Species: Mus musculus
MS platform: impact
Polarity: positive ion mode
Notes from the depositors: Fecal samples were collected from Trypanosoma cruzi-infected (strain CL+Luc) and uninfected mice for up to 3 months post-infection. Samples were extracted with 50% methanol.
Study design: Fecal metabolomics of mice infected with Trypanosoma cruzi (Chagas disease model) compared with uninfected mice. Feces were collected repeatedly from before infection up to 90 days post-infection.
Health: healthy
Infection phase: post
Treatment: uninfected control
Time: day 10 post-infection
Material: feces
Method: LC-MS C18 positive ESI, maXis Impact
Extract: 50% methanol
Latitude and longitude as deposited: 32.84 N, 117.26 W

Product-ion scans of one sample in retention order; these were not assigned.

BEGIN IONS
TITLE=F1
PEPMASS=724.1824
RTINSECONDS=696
117.0958 74
175.1366 51
380.2485 73
389.2526 72
409.2701 79
438.2902 91
447.2943 100
467.3117 98
467.8143 57
496.3329 95
505.3344 83
525.3499 63
563.3761 74
621.4184 86
679.4601 96
720.8284 62
721.1638 88
721.4941 61
END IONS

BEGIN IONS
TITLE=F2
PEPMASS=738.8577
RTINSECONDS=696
117.0958 94
409.2692 74
431.2830 75
438.2882 80
447.2934 71
460.3030 88
467.3121 76
489.3242 100
491.3196 71
496.3327 85
525.3533 75
547.3664 69
621.4161 77
679.4612 80
723.4882 69
736.4892 72
736.7394 75
736.9889 80
END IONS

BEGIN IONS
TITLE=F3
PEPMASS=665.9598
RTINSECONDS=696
87.0500 41
117.0951 53
158.9679 45
175.1355 37
226.9547 100
395.2560 31
438.2895 29
482.3167 49
489.3190 26
505.3345 26
511.3317 31
519.3355 36
525.3472 27
540.3569 30
547.3658 27
663.4434 57
663.6879 42
663.9418 44
END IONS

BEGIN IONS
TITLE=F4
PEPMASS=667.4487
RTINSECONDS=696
99.0857 4
117.0963 4
133.0888 4
158.9670 5
226.9546 9
438.2854 4
447.2949 4
453.2982 4
461.2941 4
467.3071 5
475.3117 4
497.3202 4
519.3349 4
540.3621 4
541.3535 4
547.3649 4
613.4044 4
667.4473 100
END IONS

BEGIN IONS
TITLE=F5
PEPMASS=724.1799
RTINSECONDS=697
117.0956 76
175.1366 60
380.2489 63
389.2518 80
409.2682 96
438.2880 100
438.7903 53
447.2938 99
467.3106 97
467.8111 49
496.3292 77
505.3338 86
525.3527 75
525.8536 43
563.3749 73
621.4178 82
679.4589 99
721.1576 56
END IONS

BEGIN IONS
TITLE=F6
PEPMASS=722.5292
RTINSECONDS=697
117.0955 47
175.1368 45
380.2489 57
389.2513 62
409.2682 89
438.2879 97
438.7902 45
447.2930 75
467.3101 100
467.8122 50
496.3308 77
505.3342 75
525.3503 65
525.8542 40
554.3735 51
563.3752 61
621.4191 56
679.4594 75
END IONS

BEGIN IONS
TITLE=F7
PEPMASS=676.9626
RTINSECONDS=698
117.0946 80
389.2494 51
409.2663 83
438.2865 75
460.3055 51
467.3061 86
496.3304 70
496.8341 73
525.3542 79
554.3718 69
563.3781 62
583.3951 79
612.4176 79
656.4396 93
656.6888 58
656.9420 64
670.4542 52
675.4438 100
END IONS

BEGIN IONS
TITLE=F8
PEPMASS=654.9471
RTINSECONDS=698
117.0949 49
172.1096 28
226.9570 29
410.2580 38
438.2838 28
461.2923 33
468.3020 31
482.3165 33
518.3404 30
533.3519 31
540.3553 35
569.3766 32
651.4256 38
652.1105 34
652.4321 63
652.6839 100
652.9368 63
653.4327 41
END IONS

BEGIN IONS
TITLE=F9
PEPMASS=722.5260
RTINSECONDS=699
117.0949 54
380.2466 59
389.2495 63
409.2668 80
409.7687 42
438.2875 99
438.7892 46
447.2926 92
467.3091 100
467.8112 51
496.3289 88
496.8309 51
505.3329 72
525.3504 73
554.3709 50
563.3754 72
621.4159 77
679.4567 70
END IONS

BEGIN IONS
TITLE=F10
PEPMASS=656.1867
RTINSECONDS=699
133.0896 3
226.9538 4
381.2381 4
403.2486 3
410.2626 3
439.2759 4
467.3043 4
468.3050 3
475.3077 3
489.3248 3
496.3324 4
511.3337 4
518.3409 3
519.3290 3
526.3411 4
652.6884 5
654.4251 3
656.1874 100
END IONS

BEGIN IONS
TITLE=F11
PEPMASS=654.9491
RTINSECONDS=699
117.0949 83
175.1339 44
424.2723 56
467.3034 59
482.3093 83
497.3153 44
505.3256 47
511.3325 70
525.3516 48
548.3604 45
555.3657 58
562.3715 48
563.3553 48
651.4310 48
652.1019 46
652.4280 67
652.6833 68
652.9328 100
END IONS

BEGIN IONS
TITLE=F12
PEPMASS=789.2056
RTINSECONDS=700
99.0852 4
117.0950 4
157.1243 4
409.2708 3
438.2891 4
446.2837 4
447.2931 5
467.3062 4
475.3059 4
496.3282 4
496.8302 4
504.3304 4
504.8287 4
505.3309 3
533.3408 3
740.5110 3
753.4985 3
789.2048 100
END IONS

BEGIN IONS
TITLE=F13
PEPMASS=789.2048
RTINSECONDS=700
99.0850 3
175.1354 4
409.2707 4
438.2898 3
446.2875 4
447.2932 3
475.3099 4
496.3293 3
504.8234 4
533.3502 6
562.3685 3
679.4594 3
725.4999 3
737.5038 4
740.1763 3
740.5099 4
740.8411 3
789.2047 100
END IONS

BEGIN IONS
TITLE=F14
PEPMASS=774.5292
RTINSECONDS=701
117.0951 5
226.9560 6
409.2677 5
424.2741 5
438.2877 6
447.2906 5
453.2971 5
482.3145 4
496.3329 5
540.3559 4
621.4137 4
679.4582 5
725.4934 12
725.8318 15
726.1622 10
737.5016 5
755.1782 5
774.5298 100
END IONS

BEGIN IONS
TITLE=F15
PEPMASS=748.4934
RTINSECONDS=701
175.1358 4
409.2721 3
525.3549 2
725.1512 3
725.4971 100
725.8303 99
726.1641 68
726.5007 41
726.8384 17
727.1657 6
744.5005 4
744.8406 28
745.1783 35
745.5127 25
745.8486 17
746.1789 8
746.5145 4
746.8400 2
END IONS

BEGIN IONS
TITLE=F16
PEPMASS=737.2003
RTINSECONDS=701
117.0953 100
380.2456 59
389.2528 61
402.2573 84
409.2667 75
431.2798 97
433.2773 65
438.2875 94
447.2922 79
460.3006 81
467.3090 92
489.3209 78
496.3348 65
505.3367 71
525.3535 70
547.3649 59
679.4532 65
735.4498 63
END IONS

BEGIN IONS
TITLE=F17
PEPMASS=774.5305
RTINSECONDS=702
117.0946 5
175.1367 4
395.2560 5
409.2668 4
424.2747 5
438.2918 4
453.2921 4
467.3096 4
482.3122 6
496.3293 4
511.3371 4
540.3546 4
725.4994 10
725.8312 13
726.1649 7
737.4996 5
767.5096 4
774.5303 100
END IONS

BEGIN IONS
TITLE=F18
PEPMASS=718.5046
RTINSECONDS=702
117.0951 89
175.1366 69
186.1279 46
233.1761 43
380.2477 70
389.2528 73
409.2678 92
438.2883 95
447.2925 99
467.3094 82
496.3285 58
505.3327 100
525.3527 50
563.3736 84
621.4159 69
679.4594 87
714.9802 66
715.2294 40
END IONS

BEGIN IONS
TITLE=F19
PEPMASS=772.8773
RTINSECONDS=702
117.0947 44
226.9534 45
395.2533 35
409.2702 37
419.2640 40
424.2729 48
438.2864 35
453.2953 36
505.3351 39
511.3386 36
725.4922 81
725.8316 100
726.1661 67
726.5026 44
737.4998 36
769.5214 39
769.8579 43
770.1884 44
END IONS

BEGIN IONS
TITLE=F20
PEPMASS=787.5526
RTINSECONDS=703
87.0495 83
117.0955 99
175.1369 76
233.1771 88
405.2461 72
409.2700 81
417.2644 82
446.2886 72
447.2937 92
467.3108 100
475.3123 74
496.3295 79
504.3286 90
562.3683 77
679.4542 89
737.5016 73
740.5045 73
785.5181 95
END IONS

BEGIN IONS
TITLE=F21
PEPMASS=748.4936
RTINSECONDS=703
117.0951 2
725.4965 82
725.8310 100
726.1669 67
726.4992 33
726.8362 15
727.1740 5
744.8408 40
745.1782 51
745.5135 38
745.8475 22
746.1801 10
746.5103 3
END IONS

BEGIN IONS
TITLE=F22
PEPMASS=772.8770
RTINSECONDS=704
99.0851 55
117.0955 80
175.1356 54
226.9534 55
389.2550 55
419.2628 58
438.2890 62
447.2935 56
453.2917 50
467.3121 89
482.3156 55
505.3354 56
511.3348 53
525.3478 47
651.4302 50
725.4956 96
725.8296 100
726.1628 71
END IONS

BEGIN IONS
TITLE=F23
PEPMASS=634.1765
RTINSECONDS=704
90.9831 6
158.9681 23
226.9554 58
362.9244 4
424.2766 4
453.2959 4
482.3181 4
490.3090 5
495.3163 4
504.3223 4
511.3335 5
540.3578 6
630.6708 6
630.9195 9
631.1666 9
631.4110 15
632.4077 5
634.1777 100
END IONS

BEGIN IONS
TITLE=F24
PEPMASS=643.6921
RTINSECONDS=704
117.0937 21
363.1979 19
409.2664 20
438.2861 20
453.2944 18
460.2985 19
467.3103 20
475.3058 18
482.3174 18
489.3226 19
526.3431 21
577.3745 21
583.8842 19
640.4104 100
640.9127 85
641.4181 68
641.6837 24
641.9322 49
END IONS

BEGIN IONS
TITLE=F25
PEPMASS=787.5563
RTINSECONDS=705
99.0872 68
117.0947 98
157.1242 56
175.1367 67
380.2462 63
417.2652 69
446.2822 59
447.2896 65
475.3076 68
496.3357 55
533.3477 100
562.3679 71
621.4167 64
725.8272 59
737.5039 69
740.1750 61
740.5081 60
786.0123 59
END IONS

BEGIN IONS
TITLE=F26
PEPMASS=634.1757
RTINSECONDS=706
90.9818 7
117.0966 4
158.9682 16
175.1361 3
226.9541 34
359.2241 3
366.2293 4
409.2711 3
419.2568 2
438.2882 3
551.3303 2
563.3779 3
579.3624 3
630.6733 3
630.9119 3
631.4084 11
632.4052 5
634.1761 100
END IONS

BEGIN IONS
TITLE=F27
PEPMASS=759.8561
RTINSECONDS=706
99.0842 4
117.0942 5
157.1254 4
175.1365 4
402.2609 4
409.2682 4
431.2811 4
438.2896 4
447.2917 4
460.3086 4
467.3087 5
489.3217 4
518.3436 4
740.1710 7
740.5062 14
740.8456 5
756.4926 4
759.8550 100
END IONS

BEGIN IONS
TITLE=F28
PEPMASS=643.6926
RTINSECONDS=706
363.1959 20
380.2458 23
402.2617 19
409.2742 27
431.2812 21
438.2888 31
447.2913 23
460.2941 19
496.3311 29
496.8304 22
518.3433 28
525.8589 19
555.3683 19
640.4100 100
640.9119 89
641.4128 50
641.6740 23
641.9247 24
END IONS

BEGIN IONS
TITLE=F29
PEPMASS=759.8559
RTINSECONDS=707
380.2447 4
409.2703 4
431.2807 5
438.2910 6
447.2907 4
460.8065 4
467.3105 5
489.3263 5
491.3173 4
496.3322 4
518.3431 5
737.5038 4
740.1722 7
740.5074 9
740.8429 5
756.4998 3
756.9993 3
759.8554 100
END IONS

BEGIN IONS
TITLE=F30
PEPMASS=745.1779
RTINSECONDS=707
117.0956 5
380.2480 6
389.2514 7
409.2693 8
438.2891 8
438.7936 6
447.2938 5
467.3133 9
496.3344 6
525.3527 8
725.4979 48
725.8338 56
726.1667 38
726.5026 13
726.8358 6
737.5044 8
741.5096 10
745.1799 100
END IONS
